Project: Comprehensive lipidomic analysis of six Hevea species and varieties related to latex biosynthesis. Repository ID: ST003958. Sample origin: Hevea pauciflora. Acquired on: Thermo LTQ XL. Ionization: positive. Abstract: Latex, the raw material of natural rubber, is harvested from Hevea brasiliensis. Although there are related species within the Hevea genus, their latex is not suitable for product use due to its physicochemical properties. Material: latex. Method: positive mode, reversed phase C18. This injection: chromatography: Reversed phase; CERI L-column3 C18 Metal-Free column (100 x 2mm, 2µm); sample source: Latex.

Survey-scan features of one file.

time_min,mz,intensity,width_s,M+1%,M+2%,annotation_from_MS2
22.92,726.6,1.2e4,12,-,-,
22.92,946.6,1.1e4,16,-,-,
22.92,709.6,9.7e3,20,-,-,
22.98,856.7,3.9e5,20,57,18,
22.98,442.3,1.5e4,20,-,-,
22.98,901.8,1.3e4,16,-,-,
22.98,870.7,1.1e4,28,-,-,
22.98,894.7,1.0e4,20,-,-,
22.98,460.3,9.9e3,24,-,-,
23.05,727.6,9.7e3,20,-,-,
23.12,1072.8,2.9e4,16,73,-,
23.12,468.3,1.6e4,20,-,-,
23.12,1077.8,1.5e4,16,82,-,
23.19,668.7,5.2e4,16,43,-,
23.19,882.7,5.0e4,28,65,-,
23.19,904.7,4.8e4,28,60,15,
23.19,927.8,1.8e4,16,62,-,
23.19,920.7,1.5e4,16,55,-,
23.26,698.7,1.1e5,16,-,-,C43H87NO5 [M+H]+
23.26,647.3,7.7e4,23,66,-,
23.26,835.6,5.3e4,20,-,-,
23.26,710.7,4.2e4,12,-,-,
23.26,720.6,3.7e4,16,44,-,
23.32,395.4,1.1e4,31,-,-,
23.39,648.4,1.1e5,15,16,-,
23.39,647.4,9.0e4,23,51,19,
23.39,647.3,8.0e4,19,58,21,
23.39,647.3,5.2e4,19,64,-,
23.39,647.3,4.8e4,19,52,-,
23.39,648.5,4.7e4,19,36,-,
23.39,647.3,4.0e4,19,62,-,
23.39,648.4,4.0e4,19,41,-,
23.39,648.3,3.9e4,15,43,-,
23.39,647.3,3.9e4,15,65,-,
23.39,647.3,3.3e4,19,63,-,
23.39,647.2,3.1e4,19,66,-,
23.39,647.1,2.6e4,15,-,-,
23.39,647.1,2.6e4,15,-,-,
23.39,647.2,2.6e4,19,-,-,
23.39,647.2,2.5e4,19,-,-,
